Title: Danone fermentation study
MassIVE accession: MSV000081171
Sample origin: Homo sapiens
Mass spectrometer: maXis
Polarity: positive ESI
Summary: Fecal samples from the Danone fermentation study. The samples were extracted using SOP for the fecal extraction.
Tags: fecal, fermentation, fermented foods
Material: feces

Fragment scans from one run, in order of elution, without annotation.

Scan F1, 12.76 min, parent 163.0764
LESS ABUNDANT (5–20 %): 152.950 / 77.037. ABUNDANT (> 20 %): 163.073 / 105.033.

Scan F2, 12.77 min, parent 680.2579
LOW ABUNDANCE (≤ 5 %): 464.911 / 561.183 / 409.202 / 149.057 / 198.898 / 461.184 / 337.044 / 637.970. LESS ABUNDANT (5–20 %): 338.106 / 367.150 / 539.912. ABUNDANT (> 20 %): 365.136 / 337.103 / 366.139.

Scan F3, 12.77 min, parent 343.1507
LOW ABUNDANCE (≤ 5 %): 150.981 / 283.024 / 246.875 / 318.883 / 300.083 / 165.082 / 310.820 / 332.221 / 202.956 / 269.856 / 256.931. LESS ABUNDANT (5–20 %): 164.080. ABUNDANT (> 20 %): 163.075 / 105.032.

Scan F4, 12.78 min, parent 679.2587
LOW ABUNDANCE (≤ 5 %): 367.139 / 368.137 / 365.063 / 577.940 / 122.983 / 339.119 / 453.841 / 243.111 / 621.096 / 365.003. LESS ABUNDANT (5–20 %): 338.105. ABUNDANT (> 20 %): 365.136 / 337.103 / 366.138.

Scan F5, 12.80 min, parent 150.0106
LESS ABUNDANT (5–20 %): 150.013 / 108.915 / 106.963 / 145.982 / 120.937 / 90.901. ABUNDANT (> 20 %): 105.030 / 126.970.

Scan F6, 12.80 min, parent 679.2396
LOW ABUNDANCE (≤ 5 %): 337.071 / 599.899 / 585.380 / 632.172 / 518.732 / 630.928 / 264.707 / 354.792 / 406.746. LESS ABUNDANT (5–20 %): 338.109 / 367.138. ABUNDANT (> 20 %): 365.136 / 337.105 / 366.142.

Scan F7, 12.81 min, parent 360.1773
LOW ABUNDANCE (≤ 5 %): 310.865 / 333.361 / 307.091 / 148.986 / 218.029. LESS ABUNDANT (5–20 %): 105.035 / 106.037 / 164.075 / 216.899 / 328.833 / 263.757 / 290.078 / 332.882. ABUNDANT (> 20 %): 163.075.

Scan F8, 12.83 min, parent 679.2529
LOW ABUNDANCE (≤ 5 %): 541.930 / 233.061 / 362.383 / 365.197 / 644.482 / 603.802 / 369.141 / 215.020 / 538.257 / 566.559. LESS ABUNDANT (5–20 %): 366.140 / 338.107. ABUNDANT (> 20 %): 365.134 / 337.105.

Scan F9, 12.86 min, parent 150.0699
LESS ABUNDANT (5–20 %): 77.033 / 104.903 / 121.010. ABUNDANT (> 20 %): 105.033 / 106.040.

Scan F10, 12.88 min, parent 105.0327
LOW ABUNDANCE (≤ 5 %): 80.517. LESS ABUNDANT (5–20 %): 95.046 / 77.036. ABUNDANT (> 20 %): 105.032.

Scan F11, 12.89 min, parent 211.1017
LOW ABUNDANCE (≤ 5 %): 84.955 / 188.926 / 125.991 / 193.928 / 197.012 / 95.082 / 99.042 / 205.930 / 92.059. LESS ABUNDANT (5–20 %): 170.915 / 147.943 / 150.056. ABUNDANT (> 20 %): 149.059 / 105.033.

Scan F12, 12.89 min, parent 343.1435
LOW ABUNDANCE (≤ 5 %): 106.036 / 162.981 / 150.066 / 192.911 / 204.968 / 257.872 / 279.889 / 305.071. LESS ABUNDANT (5–20 %): 164.079 / 149.064. ABUNDANT (> 20 %): 163.075 / 105.032.

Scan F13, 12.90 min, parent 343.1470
LOW ABUNDANCE (≤ 5 %): 163.038 / 283.030 / 330.993 / 149.057 / 236.072 / 117.069 / 311.945 / 263.831 / 167.992 / 319.027 / 244.881. LESS ABUNDANT (5–20 %): 164.077. ABUNDANT (> 20 %): 163.074 / 105.034.

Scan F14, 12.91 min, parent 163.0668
LESS ABUNDANT (5–20 %): 118.944 / 147.062 / 122.065 / 143.956 / 74.950. ABUNDANT (> 20 %): 105.032.

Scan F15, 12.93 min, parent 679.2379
LOW ABUNDANCE (≤ 5 %): 415.054 / 283.021 / 337.053 / 164.080 / 240.002 / 332.890 / 368.135 / 433.768. LESS ABUNDANT (5–20 %): 338.107 / 367.143 / 339.109. ABUNDANT (> 20 %): 365.138 / 337.106 / 366.139.

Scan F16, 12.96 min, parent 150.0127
LOW ABUNDANCE (≤ 5 %): 126.970. LESS ABUNDANT (5–20 %): 95.047 / 150.014 / 145.979 / 88.010 / 132.004 / 106.026 / 122.016 / 140.952. ABUNDANT (> 20 %): 105.032.

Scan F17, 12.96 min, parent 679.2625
LOW ABUNDANCE (≤ 5 %): 605.010 / 335.191 / 393.135 / 599.867 / 498.927 / 564.447 / 630.961 / 149.063 / 536.655 / 558.026. LESS ABUNDANT (5–20 %): 366.141 / 338.106. ABUNDANT (> 20 %): 365.137 / 337.103.

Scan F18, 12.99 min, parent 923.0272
LESS ABUNDANT (5–20 %): 321.927 / 453.949 / 657.968 / 245.936 / 790.979 / 229.922 / 250.911 / 337.109 / 342.923. ABUNDANT (> 20 %): 789.988 / 677.975 / 565.963 / 247.933 / 678.982.
